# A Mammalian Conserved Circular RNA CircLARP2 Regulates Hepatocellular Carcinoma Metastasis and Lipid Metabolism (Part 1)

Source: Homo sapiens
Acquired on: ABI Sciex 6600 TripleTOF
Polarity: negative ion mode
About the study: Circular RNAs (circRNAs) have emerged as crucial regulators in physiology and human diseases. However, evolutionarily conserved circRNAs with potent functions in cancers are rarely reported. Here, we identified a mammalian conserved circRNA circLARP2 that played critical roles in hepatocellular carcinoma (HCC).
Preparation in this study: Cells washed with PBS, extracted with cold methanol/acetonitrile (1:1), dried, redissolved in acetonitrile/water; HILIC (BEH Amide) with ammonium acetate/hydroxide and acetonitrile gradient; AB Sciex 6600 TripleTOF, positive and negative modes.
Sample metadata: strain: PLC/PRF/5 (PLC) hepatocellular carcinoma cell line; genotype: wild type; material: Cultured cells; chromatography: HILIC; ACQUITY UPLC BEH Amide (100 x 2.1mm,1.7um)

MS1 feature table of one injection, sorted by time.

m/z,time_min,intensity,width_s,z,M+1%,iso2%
582.883,1.74,1.0e5,19,-,-,-
464.280,1.76,2.5e5,13,1,29,-
473.284,1.78,1.1e6,11,1,32,-
321.212,1.78,2.8e5,7,-,-,-
423.253,1.78,1.2e5,10,-,-,-
482.879,1.78,1.0e5,18,-,-,-
808.458,1.79,1.5e5,12,-,-,-
529.222,1.81,2.8e5,8,1,34,45
422.269,1.81,2.2e5,13,-,-,-
294.886,1.81,1.5e5,22,-,-,-
580.307,1.81,1.1e5,6,-,-,-
539.250,1.83,5.5e5,9,-,-,-
502.296,1.83,4.9e5,16,1,36,-
519.254,1.83,1.6e5,11,-,-,-
337.144,1.83,1.5e5,8,-,-,-
552.311,1.83,1.4e5,9,-,-,-
347.173,1.85,1.4e6,8,1,17,-
568.327,1.85,5.7e5,9,1,41,-
301.167,1.85,5.3e5,8,-,-,-
444.334,1.85,4.8e5,8,1,25,-
446.090,1.85,3.8e5,8,1,23,-
391.137,1.85,2.6e5,8,-,-,-
493.245,1.85,2.4e5,9,1,37,-
656.253,1.85,1.9e5,6,-,-,-
598.291,1.85,1.7e5,11,-,-,-
657.255,1.85,1.5e5,4,1,66,-
496.073,1.85,1.3e5,4,-,-,-
628.199,1.85,1.2e5,8,-,-,-
570.282,1.85,1.1e5,12,-,-,-
531.290,1.85,1.0e5,13,-,-,-
734.265,1.85,1.0e5,6,-,-,-
255.234,1.87,1.3e6,9,1,18,-
529.282,1.87,8.5e5,13,-,-,-
417.136,1.87,4.8e5,8,1,30,-
738.279,1.87,3.4e5,8,-,-,-
806.266,1.87,3.1e5,9,1,29,-
436.061,1.87,3.1e5,8,-,-,-
744.296,1.87,2.7e5,10,-,-,-
616.364,1.87,2.3e5,9,1,39,-
1035.667,1.87,2.2e5,7,1,58,-
1103.654,1.87,1.7e5,5,-,-,-
508.306,1.87,1.7e5,8,-,-,-
449.269,1.87,1.7e5,12,-,-,-
415.160,1.87,1.1e5,6,-,-,-
942.241,1.87,1.0e5,6,-,-,-
670.291,1.88,4.3e5,8,1,24,-
530.304,1.88,2.6e5,5,-,-,-
557.323,1.88,2.3e5,11,-,-,-
874.254,1.88,1.6e5,9,-,-,-
812.283,1.88,1.5e5,9,-,-,-
666.277,1.88,1.4e5,13,-,-,-
532.300,1.88,1.2e5,6,-,-,-
416.282,1.90,7.5e5,7,1,24,-
676.308,1.90,7.2e5,10,1,30,-
406.253,1.90,1.8e5,7,-,-,-
1197.656,1.90,1.5e5,7,-,-,-
530.286,1.92,3.4e5,16,-,-,-
383.329,1.92,3.2e5,9,-,-,-
712.277,1.92,1.3e5,11,-,-,-
1061.682,1.94,2.9e5,8,1,64,-
534.322,1.94,2.6e5,9,1,43,-
231.932,1.94,2.4e5,23,-,-,-
1129.670,1.94,2.1e5,8,1,65,-
395.248,1.94,2.0e5,7,-,-,-
556.321,1.96,3.9e5,9,-,-,-
470.350,1.96,3.2e5,8,1,36,-
528.311,1.96,2.4e5,12,-,-,-
680.328,1.96,1.5e5,13,-,-,-
566.600,1.96,1.4e5,9,-,-,-
588.255,1.96,1.3e5,9,-,-,-
650.309,1.96,1.3e5,9,-,-,-
718.297,1.96,1.1e5,6,-,-,-
594.343,1.97,1.4e6,10,1,33,7
281.249,1.97,1.4e6,13,1,24,-
702.324,1.97,1.0e6,10,1,30,-
696.306,1.97,5.4e5,10,1,47,-
480.276,1.97,4.7e5,9,1,30,-
764.294,1.97,4.7e5,11,1,42,-
1155.685,1.97,2.4e5,9,1,86,-
900.270,1.97,2.1e5,12,1,60,-
558.317,1.97,1.8e5,10,-,-,-
583.338,1.97,1.7e5,12,-,-,-
335.227,1.97,1.3e5,9,-,-,-
692.293,1.97,1.3e5,13,-,-,-
780.265,1.97,1.3e5,9,-,-,-
1217.655,1.97,1.2e5,5,-,-,-
566.108,1.97,1.1e5,10,-,-,-
1087.698,1.99,4.4e5,8,1,69,-
832.282,1.99,4.3e5,11,1,34,-
770.311,1.99,4.3e5,10,1,38,-
624.307,1.99,1.9e5,9,-,-,-
973.629,1.99,1.8e5,8,1,56,-
1223.672,1.99,1.6e5,9,-,-,-
477.333,1.99,1.6e5,7,-,-,-
618.315,1.99,1.6e5,5,-,-,-
397.308,1.99,1.6e5,6,-,-,-
421.264,1.99,1.6e5,9,-,-,-
848.254,1.99,1.5e5,7,-,-,-
582.238,1.99,1.3e5,9,-,-,-
968.256,1.99,1.2e5,9,-,-,-
